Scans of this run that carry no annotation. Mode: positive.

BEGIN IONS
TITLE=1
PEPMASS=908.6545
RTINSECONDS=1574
261.2166 57
268.1727 46
276.1121 57
301.1284 56
331.2148 72
343.1357 100
366.3062 38
375.2556 90
383.3323 56
384.1659 46
401.3450 72
403.1114 68
416.2115 56
417.2814 68
419.2751 53
421.3438 40
424.3196 57
425.1111 53
450.1756 41
501.1924 85
515.1642 41
569.4026 59
579.3682 66
584.4553 51
595.2777 50
613.0776 59
616.3199 44
630.4667 43
659.4676 50
663.2656 71
679.6854 46
704.4027 46
751.5895 40
776.4066 62
893.5914 72
895.5488 44
END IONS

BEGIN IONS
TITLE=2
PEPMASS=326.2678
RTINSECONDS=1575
89.0605 8
91.0491 15
92.0460 9
93.0669 11
94.9316 4
95.0492 16
96.0348 7
100.8857 4
103.0516 65
105.8448 5
117.0698 7
118.0822 9
121.0611 100
122.1619 4
150.0706 5
165.0884 11
262.7856 4
270.0528 7
277.2116 4
280.9318 3
284.9029 2
286.2240 10
288.1537 9
295.2288 8
306.1722 7
307.2549 5
309.2205 4
END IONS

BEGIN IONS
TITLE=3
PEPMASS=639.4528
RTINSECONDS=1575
103.0435 2
105.0669 26
106.0702 3
107.0939 1
122.0658 2
133.0764 1
134.1095 1
235.1219 1
269.2300 1
271.1466 2
281.1655 1
291.2163 2
293.2442 2
315.1497 1
329.2398 1
330.2158 1
331.2238 100
332.2250 17
333.2283 1
343.1290 4
344.1358 1
347.1700 1
371.1582 1
454.7908 1
487.3535 1
492.2798 1
493.2792 2
521.8914 1
531.3847 1
543.3607 1
574.3600 1
587.3441 3
619.4387 6
620.4328 4
636.4487 12
637.4562 4
END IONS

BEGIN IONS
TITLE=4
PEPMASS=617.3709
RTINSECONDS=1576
105.0669 100
106.0705 13
107.0768 5
121.0609 9
122.0607 13
126.0625 4
131.0877 8
132.0574 5
133.0878 4
243.1194 6
267.1176 4
277.1602 5
291.2341 7
293.1862 7
308.9073 4
309.1967 5
315.1456 8
321.1427 12
325.1945 4
326.2722 12
327.2268 4
331.2227 10
341.1793 4
342.2198 5
343.1233 9
350.2538 6
359.1863 6
362.2458 4
371.1486 7
373.2078 8
477.2743 6
485.3402 10
597.4653 10
599.5145 5
614.3823 6
615.4127 13
END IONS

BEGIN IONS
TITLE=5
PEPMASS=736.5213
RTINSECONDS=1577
89.0534 1
94.0643 1
109.0943 1
117.0653 1
121.0622 3
133.0840 1
261.2152 4
262.2222 1
265.1518 1
287.2300 1
289.2498 1
291.2336 1
297.1590 1
305.2473 2
306.2497 1
309.1937 1
315.1626 1
323.1885 1
331.2330 1
349.2707 2
350.2666 1
371.2139 1
375.2511 4
441.3307 1
443.2225 1
483.3747 1
549.4888 1
579.3296 1
701.4682 1
719.4875 20
719.8036 1
720.4954 11
721.5054 2
722.4981 1
733.4440 1
736.5147 100
END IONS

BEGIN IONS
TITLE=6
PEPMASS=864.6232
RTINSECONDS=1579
113.0363 21
130.0391 25
131.0603 24
261.2166 29
268.0675 24
270.0147 18
286.9522 21
300.1529 21
300.2555 18
331.3118 27
343.1339 35
375.2490 47
397.2611 22
411.2213 23
422.3341 18
423.3021 22
459.2570 21
479.3730 26
547.2383 18
572.9521 18
575.2938 46
596.3293 24
620.1923 21
634.4491 20
636.5416 18
657.4770 23
719.4539 21
751.2867 18
786.8754 20
832.4002 22
848.6051 100
849.6022 48
850.5978 22
851.5545 38
862.2062 20
864.6212 25
END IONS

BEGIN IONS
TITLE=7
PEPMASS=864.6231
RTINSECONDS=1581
109.0642 41
119.0797 39
133.0856 37
135.0768 50
226.9727 31
258.1767 58
285.1018 29
305.2438 33
311.2154 28
311.3010 30
312.1010 31
340.3045 33
343.1356 33
345.2048 50
353.1652 32
363.0984 33
375.2703 34
376.2255 39
397.2354 31
398.3470 38
415.0980 33
423.3003 29
424.2999 31
482.3375 28
518.9583 45
578.3386 33
656.3873 30
710.3636 33
746.3887 33
777.9439 34
781.4234 39
848.6118 50
849.6022 51
850.6351 37
851.5756 100
851.7028 64
END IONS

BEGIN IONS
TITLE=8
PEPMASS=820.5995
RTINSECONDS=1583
97.0671 7
99.0827 5
105.0833 6
133.0874 13
135.1039 5
149.1086 5
262.2182 7
309.1993 12
331.2739 5
343.1231 13
386.3127 6
390.2843 6
397.2166 5
398.2504 8
423.3073 25
424.2988 7
441.2729 6
460.3401 5
494.1815 6
496.4194 5
508.3581 5
531.2340 5
532.1636 5
655.2610 7
667.3615 5
672.8391 5
723.4935 5
727.0634 7
803.5703 14
804.5671 31
806.3836 6
806.5383 7
807.5314 53
807.8252 6
808.5659 6
820.5927 100
END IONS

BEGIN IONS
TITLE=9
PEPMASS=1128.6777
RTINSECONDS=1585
97.0226 8
103.0430 8
105.0688 96
131.0771 15
133.0796 14
315.1776 13
327.1822 11
329.1973 16
330.1947 18
333.3447 10
358.0292 8
359.2216 8
371.2557 8
373.2147 12
386.7842 9
392.1762 8
423.2790 12
456.2849 8
458.2724 7
472.3064 9
473.2683 10
495.2852 8
509.3253 10
542.2309 8
543.1428 7
558.1809 9
559.4694 8
582.0504 8
662.4362 8
679.2408 8
739.2791 10
794.3815 8
808.5316 8
837.5312 9
1126.3766 9
1128.6610 100
END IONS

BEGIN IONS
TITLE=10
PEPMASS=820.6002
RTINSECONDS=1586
89.0526 3
99.0444 3
116.0671 3
117.1122 3
119.0776 3
135.1405 3
146.9786 2
261.2165 6
270.0392 3
283.1597 2
285.9918 3
289.1009 3
301.2531 3
335.0690 3
353.2129 4
375.2312 3
420.2244 2
423.3053 21
424.3118 3
424.4365 2
477.3927 3
489.3057 2
510.1250 3
551.5260 2
579.2484 2
581.5314 3
588.3907 4
636.3825 3
696.1672 2
760.2255 3
803.5558 20
804.5748 23
805.5455 5
807.5364 15
816.2142 2
820.5927 100
END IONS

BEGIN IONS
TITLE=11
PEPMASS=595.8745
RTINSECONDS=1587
103.0466 4
105.0695 100
106.0800 11
110.0733 4
116.9976 4
131.0335 3
279.1829 6
295.1713 6
298.2454 4
301.1390 66
302.1442 14
307.2398 4
315.1527 69
316.1531 25
317.1546 11
342.1594 4
347.2332 4
357.1754 4
382.3495 4
415.2581 4
415.3448 4
416.2436 4
441.2576 4
459.2563 4
465.7884 4
475.0761 8
477.2800 5
483.3428 5
496.3602 4
507.3593 4
519.3959 4
553.4029 4
565.9109 3
579.3676 4
593.4502 8
594.3524 10
END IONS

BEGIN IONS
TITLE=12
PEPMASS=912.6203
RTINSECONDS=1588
343.0947 49
351.2622 56
359.1342 57
377.2717 41
385.2179 71
400.0807 46
423.3053 49
430.9330 57
458.3206 59
475.2901 71
494.2398 34
507.2621 93
508.9918 38
519.2440 44
533.2603 64
542.1738 36
558.3613 51
570.3543 34
577.2592 44
580.2878 66
591.5986 49
595.3578 57
596.4254 38
685.8113 39
749.9498 39
775.6403 61
777.4079 36
779.4215 100
843.5502 62
861.5347 46
869.4527 59
881.4933 49
896.5691 54
897.5972 36
898.6093 92
912.6113 59
END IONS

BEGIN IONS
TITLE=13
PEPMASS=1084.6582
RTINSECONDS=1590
103.0530 5
105.0664 69
106.0686 3
117.0663 3
133.0835 7
261.1764 2
270.0284 7
325.1844 4
329.1881 15
330.1935 7
353.1842 4
353.2839 3
373.2217 8
398.1786 3
402.2762 3
426.1110 3
465.3086 3
489.2975 2
515.1661 3
545.3884 3
547.3074 3
559.2908 3
616.1509 3
623.2925 3
635.3528 2
747.1270 3
758.5355 3
804.6002 3
1066.5641 3
1067.6305 5
1068.6407 3
1068.8090 3
1081.6119 3
1081.7639 4
1082.5255 4
1084.6534 100
END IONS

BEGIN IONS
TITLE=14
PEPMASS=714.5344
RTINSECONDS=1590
91.0424 3
99.0759 3
105.0630 3
115.0810 4
121.0651 3
281.1575 5
289.0595 3
291.2105 5
298.2403 3
302.1026 3
307.2731 4
308.2646 3
331.2351 5
332.2645 4
347.1899 3
349.2573 5
357.1517 5
375.2511 14
407.2884 3
417.7807 3
423.3083 15
424.3243 9
424.7888 3
425.3227 3
465.3351 6
491.3465 3
496.7617 4
552.4894 3
560.3317 3
633.4443 4
653.3629 3
697.5009 20
698.5192 11
711.4331 4
712.4891 5
714.5270 100
END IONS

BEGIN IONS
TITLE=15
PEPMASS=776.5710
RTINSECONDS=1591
97.0959 2
121.0642 2
261.2139 4
283.1667 2
301.2853 4
305.2448 5
321.7456 1
325.2414 1
351.1797 1
353.2191 2
353.3465 1
375.2518 3
376.2524 3
378.2502 1
393.2935 1
397.2370 2
406.2445 1
423.3049 2
424.3281 2
425.1950 1
437.3073 2
451.3723 1
469.2104 1
485.2863 1
507.3742 1
591.3638 2
689.8439 1
698.4838 1
715.5201 1
719.4992 1
759.5471 20
760.5496 17
760.8542 1
761.5583 2
763.5210 13
776.5714 100
END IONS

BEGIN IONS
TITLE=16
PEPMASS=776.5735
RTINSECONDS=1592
117.0918 1
121.0613 1
133.0852 2
261.2182 2
301.2705 3
302.2780 2
309.1837 3
310.1748 1
349.2765 1
353.2502 2
353.9766 1
371.2415 1
375.2439 6
376.2582 2
398.2474 1
421.2644 1
423.2966 2
424.3070 1
441.2631 2
445.7139 1
472.2202 1
477.3565 1
483.3652 1
509.4566 1
591.3569 1
592.3536 2
715.5098 1
741.5455 1
748.4568 1
759.5349 21
760.5415 10
761.1468 1
761.5323 3
762.5319 1
763.5062 9
776.5662 100
END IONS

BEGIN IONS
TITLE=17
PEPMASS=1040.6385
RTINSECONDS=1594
104.9987 2
105.0681 55
106.0745 5
121.0651 3
131.0828 4
133.0891 6
251.1347 3
252.1545 2
265.1623 2
306.0086 2
317.1905 2
320.9607 2
327.1688 3
329.1855 13
330.1872 5
335.2047 2
343.1303 4
365.0993 2
373.2248 2
402.3336 3
415.2296 3
420.2724 2
428.1219 2
511.3091 2
544.1603 2
624.3767 2
659.4566 2
698.5907 2
712.6080 2
743.4822 3
805.6150 2
919.1085 2
997.3404 2
1023.5887 3
1025.5712 2
1040.6257 100
END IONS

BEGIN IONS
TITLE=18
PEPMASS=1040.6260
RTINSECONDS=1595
105.0673 80
106.0661 4
131.0824 5
133.0776 9
149.0968 2
231.7807 3
269.1477 3
289.0863 2
295.2295 3
329.1884 18
330.1857 4
331.2052 5
355.1971 2
357.1402 6
373.2034 2
374.2091 3
401.3246 3
402.3400 2
418.3475 4
419.1439 2
447.2083 2
463.3687 4
479.2915 4
513.1352 2
517.1646 2
539.5623 2
586.3748 2
605.3219 2
647.4034 7
657.2219 2
698.6022 4
715.0957 2
743.3510 2
927.5637 2
1023.6270 2
1040.6259 100
END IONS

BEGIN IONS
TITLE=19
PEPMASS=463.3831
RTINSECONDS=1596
93.0635 8
98.0293 6
105.0684 20
107.0846 6
109.1006 15
121.0663 11
126.0484 7
144.0905 7
149.0231 6
151.1015 10
263.2023 6
269.1990 9
275.2865 10
297.3027 6
303.8315 6
313.0999 7
315.2383 7
325.2594 8
333.3411 10
343.2622 10
361.3241 11
367.3400 17
375.3181 8
381.3515 46
382.3461 19
387.3446 8
391.3323 15
399.3616 9
409.3366 53
427.3574 58
428.3579 21
429.3373 10
444.3347 10
445.3620 100
446.3645 16
461.3069 10
END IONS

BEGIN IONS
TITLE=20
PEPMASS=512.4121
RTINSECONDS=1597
91.0506 9
99.1106 12
105.0681 21
117.0891 10
119.0826 17
121.0542 14
133.0917 25
137.0691 13
268.2809 9
271.1671 10
283.1759 22
285.2417 11
292.2304 10
297.1898 11
311.2491 11
317.1904 9
327.2088 100
328.2019 19
333.2175 13
339.1599 13
343.1364 9
353.1862 10
355.2113 9
363.8293 14
396.3900 11
437.3042 19
438.2999 14
441.3140 9
454.3128 9
457.3127 11
474.3236 9
492.2791 10
493.4079 10
495.3951 26
510.3148 28
510.5508 70
END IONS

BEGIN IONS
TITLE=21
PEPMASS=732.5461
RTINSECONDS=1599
117.0898 1
133.0807 2
301.2700 3
302.2732 1
305.2439 1
309.1906 2
310.1813 1
311.1928 1
345.3096 1
349.2683 1
353.2172 2
354.2306 1
389.3256 1
397.2298 1
423.3004 1
425.2357 1
433.3482 1
441.2630 1
495.3823 1
503.3073 1
547.3248 2
548.3303 1
633.4600 1
634.4409 1
647.4002 1
648.4138 1
671.4781 1
715.5136 24
716.5168 11
717.5277 3
719.4944 7
720.4979 1
729.4449 1
730.3868 1
732.5416 100
END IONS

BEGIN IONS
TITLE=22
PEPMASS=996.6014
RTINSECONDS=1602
103.0564 8
105.0679 80
106.0743 9
131.0702 6
133.0807 26
134.0837 6
239.1938 6
269.1578 6
283.1826 7
295.1697 7
329.1856 21
330.1846 25
357.2467 8
371.1831 6
373.2104 9
375.2421 18
379.2442 5
444.1578 6
455.3377 6
456.0321 8
477.2978 8
495.1966 11
517.1818 9
518.1985 6
522.3245 6
704.1750 6
759.9225 6
768.1324 6
780.5333 6
851.5585 6
967.3610 6
979.5627 8
979.8591 8
980.5933 8
981.5571 12
996.6072 100
END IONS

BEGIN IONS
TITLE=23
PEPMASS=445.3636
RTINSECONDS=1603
95.0812 28
103.0369 20
107.0852 14
108.9847 11
110.1028 17
112.0796 12
125.1246 19
141.1027 17
177.1351 16
265.1254 13
266.2326 12
273.2477 10
274.7638 13
278.7599 11
289.2284 12
292.0289 10
305.1775 10
309.2339 22
311.2534 14
312.1244 11
316.1800 13
319.1365 12
327.2661 17
334.2206 14
341.1267 18
345.2723 12
346.1956 12
362.2316 15
368.3303 12
409.3050 16
415.3327 16
425.3231 12
426.2942 12
427.3223 27
428.3466 29
443.3118 100
END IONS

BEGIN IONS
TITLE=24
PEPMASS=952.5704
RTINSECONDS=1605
101.0578 15
105.0672 100
106.0685 50
123.1112 14
131.0843 16
148.0781 17
193.1304 13
252.1473 21
291.2430 14
308.1673 15
312.1557 17
327.1711 14
329.1876 19
340.1329 14
374.2986 15
391.2965 16
406.1487 15
449.1825 14
459.3199 18
477.2783 28
485.9960 18
502.9430 21
509.3138 15
520.2460 16
544.1669 16
604.3439 15
625.0123 14
703.1199 14
708.5524 16
728.5669 15
734.9987 14
816.1276 15
832.4842 32
936.5620 29
937.5503 41
952.5566 44
END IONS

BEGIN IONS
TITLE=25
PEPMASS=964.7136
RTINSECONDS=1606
99.0660 18
117.0829 18
307.2511 29
312.2917 22
318.1009 19
332.2135 25
338.1424 20
350.2607 21
395.2737 21
400.2912 18
423.3046 48
438.2487 18
441.2803 21
463.3825 21
472.9172 18
473.3107 35
487.3032 26
490.3345 19
505.0174 18
526.3491 21
568.4731 21
637.2518 21
645.8043 19
658.4683 21
659.9781 19
664.1876 19
688.6250 21
721.3394 19
760.8797 21
829.5271 22
830.5029 36
831.5417 25
853.1924 24
921.1444 21
948.6890 19
964.7023 100
END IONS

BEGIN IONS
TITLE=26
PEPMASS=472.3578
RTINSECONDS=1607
91.0489 5
92.0510 2
93.0644 2
95.0766 2
105.0636 3
107.0838 5
119.0443 2
121.0616 9
133.0787 5
180.8194 2
261.2175 3
271.1479 3
287.2326 2
291.2271 25
292.2259 2
305.2489 6
306.2478 5
311.1829 12
315.1773 100
316.1798 19
317.1701 2
317.2716 2
329.1886 11
330.1981 2
331.2667 3
335.2728 3
349.2740 4
395.2448 4
437.2634 7
452.4359 2
455.3334 37
456.3382 6
457.3336 2
462.5121 3
470.3129 2
470.4615 2
END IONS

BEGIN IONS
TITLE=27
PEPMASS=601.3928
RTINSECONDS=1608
105.0677 3
107.0809 3
118.0727 2
119.0803 5
121.0661 8
131.0689 3
133.0845 7
135.0864 3
261.2217 4
273.2200 3
279.1579 2
287.2382 3
291.2274 16
299.1821 2
305.2448 14
309.1894 2
317.2467 5
331.2615 3
333.2400 2
335.2555 13
349.2678 10
359.2001 3
403.2341 2
443.2633 8
447.2581 23
448.2675 2
461.2690 4
511.3525 4
529.3748 3
543.3879 2
554.3455 4
567.3505 2
569.3826 29
570.3760 8
587.4116 100
588.4150 11
END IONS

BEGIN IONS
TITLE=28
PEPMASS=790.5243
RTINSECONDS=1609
128.0496 5
145.0463 4
254.0501 6
267.1729 4
285.2279 5
295.0881 4
325.1116 21
326.1170 5
343.2169 5
369.1209 4
395.2424 4
395.3625 30
396.3642 12
397.2041 5
403.3578 5
407.2691 5
413.3712 100
414.3814 48
416.3388 4
423.2927 8
431.3922 10
434.4357 5
465.4242 6
491.2807 5
497.3830 9
513.3815 4
556.8117 5
571.4245 4
575.4291 4
611.2726 5
619.5112 10
701.4508 4
744.2885 4
773.5822 6
774.5066 5
775.3283 4
END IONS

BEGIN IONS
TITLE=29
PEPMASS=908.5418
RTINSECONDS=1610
105.0685 100
109.1055 27
121.0911 31
241.9663 20
265.1524 22
311.2060 24
323.2773 28
327.2303 21
330.1912 32
363.1820 22
373.0860 24
397.2186 22
402.3208 25
415.2347 20
418.2528 24
423.3193 22
423.9149 27
429.2873 21
454.3109 20
486.3430 23
491.2537 25
503.2718 26
506.3242 29
520.2510 34
551.4686 22
601.3315 27
603.5151 27
623.3339 25
625.0767 19
654.3552 33
663.5173 26
748.3420 27
784.5150 26
890.8772 21
892.5290 36
893.5159 38
END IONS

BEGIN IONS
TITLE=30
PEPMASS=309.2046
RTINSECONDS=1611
98.9292 2
101.0587 2
105.0298 4
124.1201 4
125.0949 3
130.0566 4
133.0966 3
150.9944 1
177.8249 2
267.0439 2
267.1513 13
273.2693 4
275.2226 3
281.2264 5
291.2559 5
309.2012 100
END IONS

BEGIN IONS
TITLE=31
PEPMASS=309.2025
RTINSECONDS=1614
91.0520 45
95.0852 70
105.0670 45
130.0614 29
265.9036 13
267.1490 100
268.1473 44
269.1431 14
270.1442 50
273.1960 41
273.8871 12
275.2324 52
289.8274 12
306.9548 15
307.1053 34
END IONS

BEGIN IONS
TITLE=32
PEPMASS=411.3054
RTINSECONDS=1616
95.0846 19
101.0648 25
105.0659 20
106.0757 22
119.1180 10
121.0614 11
131.0962 17
254.1659 10
271.2133 17
273.2898 23
282.2326 13
286.2696 15
289.2722 17
290.9116 14
291.2324 38
294.1815 20
297.3240 17
340.6564 20
340.7701 10
345.2973 17
351.1125 20
369.1365 12
370.1310 10
374.2977 13
375.2642 27
377.3464 10
378.1186 16
379.0503 14
380.3402 19
383.7353 11
391.3102 13
394.2610 12
396.3954 17
397.2863 28
408.4137 10
409.2051 100
END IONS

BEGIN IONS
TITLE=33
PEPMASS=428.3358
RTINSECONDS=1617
91.0501 2
93.0613 2
97.0622 2
103.0509 5
104.0569 4
107.0446 4
118.0771 5
119.0872 2
121.0643 19
129.0675 2
135.1166 2
145.0959 2
149.0906 2
150.0558 3
188.7879 2
271.1523 100
272.1552 9
285.1763 8
286.1687 2
291.2283 6
291.3610 2
292.2426 2
305.2474 12
305.3768 2
307.2850 2
331.2837 2
335.2589 5
337.2539 3
347.2625 2
366.2850 2
377.2720 2
379.2388 2
411.3185 6
412.3163 5
426.1972 4
426.4454 2
END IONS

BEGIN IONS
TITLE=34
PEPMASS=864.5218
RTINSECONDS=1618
99.0396 17
105.0665 100
106.0759 31
107.0541 13
131.0488 17
133.0855 25
159.1109 17
225.1414 14
251.1327 17
299.2560 16
329.1845 19
331.1798 13
342.3264 14
353.2205 13
357.1474 16
367.2264 16
371.1793 16
373.2041 23
375.2298 14
377.3037 14
389.2637 22
409.2136 15
496.3470 15
507.3356 14
550.7169 17
568.5519 13
575.2962 16
578.3751 13
636.1822 15
731.6372 13
743.4130 23
744.4413 23
848.5024 38
849.5031 48
851.5709 17
864.5229 28
END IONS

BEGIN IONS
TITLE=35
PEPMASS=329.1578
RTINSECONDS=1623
91.0477 48
95.0836 56
98.0882 100
103.0126 10
111.0096 93
121.0958 44
129.0236 51
140.0134 48
142.0741 27
186.0621 30
270.0199 42
275.1145 12
297.2006 50
301.2035 39
304.0587 30
309.0929 39
310.1372 10
312.1356 32
327.2055 77
END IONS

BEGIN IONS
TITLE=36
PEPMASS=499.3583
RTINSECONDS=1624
91.0512 2
96.0351 2
103.0489 2
105.0594 5
107.0473 2
107.0946 3
109.0976 2
119.0819 2
121.0577 2
129.0735 2
131.0446 4
277.2237 2
278.0974 2
291.2295 7
305.2355 3
343.2222 6
376.2678 2
403.2674 8
404.2655 4
421.2715 44
422.2723 13
423.2694 4
424.2701 2
439.2767 2
445.2720 13
446.2781 4
447.2930 5
462.8601 2
463.2806 100
464.2837 36
464.4518 3
465.2863 9
481.3013 3
485.3531 3
497.2520 3
497.3618 2
END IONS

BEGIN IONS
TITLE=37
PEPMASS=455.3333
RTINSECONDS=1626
91.0462 22
93.0670 25
95.0802 16
105.0678 22
107.0469 33
109.0924 20
111.1152 19
118.0708 13
119.0650 20
121.0597 68
137.0966 17
145.0982 15
149.1250 14
259.2063 18
261.2360 17
272.3061 15
282.2601 16
290.8967 13
291.2223 100
305.2402 25
315.1749 85
317.2126 13
335.2391 26
341.2941 15
358.1330 15
367.2135 13
369.1319 14
381.2834 15
387.3363 12
395.2523 22
397.2792 31
419.2943 20
438.4203 36
439.4219 15
441.3107 91
453.2583 62
END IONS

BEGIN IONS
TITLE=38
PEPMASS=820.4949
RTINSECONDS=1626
105.0653 32
106.0714 33
121.0600 17
266.1575 13
270.1667 11
283.1472 13
289.0800 15
296.1646 19
305.2013 12
328.1662 19
329.1581 21
330.1959 20
344.3558 13
366.2902 14
374.2006 12
390.2622 12
403.2325 14
404.2335 11
419.1559 18
421.2794 27
423.3043 100
425.2210 23
477.2727 14
478.2659 17
479.1758 11
481.4223 11
543.2302 11
552.3085 11
577.0216 13
689.4078 11
699.4001 14
700.4178 17
759.5233 12
803.4777 26
804.4626 45
820.4982 94
END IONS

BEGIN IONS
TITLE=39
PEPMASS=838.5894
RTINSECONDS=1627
93.0667 31
95.0761 34
97.1030 41
108.0467 30
146.1007 41
275.2380 34
281.1051 34
283.2434 33
316.1321 30
336.2492 30
365.1906 34
371.0251 34
374.1002 52
383.7443 32
389.2556 37
394.2198 30
400.9859 30
421.3132 36
423.2939 49
425.2061 100
426.2150 100
432.1279 30
436.2947 30
437.2933 80
438.3069 65
439.3044 62
548.4185 62
700.4054 34
725.0999 37
739.4532 37
746.4921 45
760.5773 36
821.5541 52
822.3887 37
822.5662 38
823.5411 32
END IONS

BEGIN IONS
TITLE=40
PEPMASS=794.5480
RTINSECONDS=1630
91.0608 4
103.0622 3
114.0577 2
121.0576 3
124.0758 2
134.0845 2
135.0764 2
147.0749 2
261.2130 1
273.2126 3
285.9863 2
289.2112 2
291.2277 4
292.2387 2
307.2600 2
309.2041 4
335.2446 3
393.3268 4
395.0926 2
402.2765 2
409.2672 2
425.2216 2
484.3124 2
524.2573 2
527.3469 2
576.3192 2
599.4273 2
643.4444 2
663.4362 2
701.4940 6
702.4879 6
703.5003 2
777.5419 8
778.5341 8
779.5549 4
794.5513 100
END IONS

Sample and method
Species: Bacteria (unidentified marine isolate)
Mass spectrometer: micrOTOF-Q II
This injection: medium: A1 liquid medium; insecticidal activity class: C; method: C18 reverse phase, ESI positive, micrOTOF-Q II; extract: ethyl acetate; material: bacterial culture extract
Title: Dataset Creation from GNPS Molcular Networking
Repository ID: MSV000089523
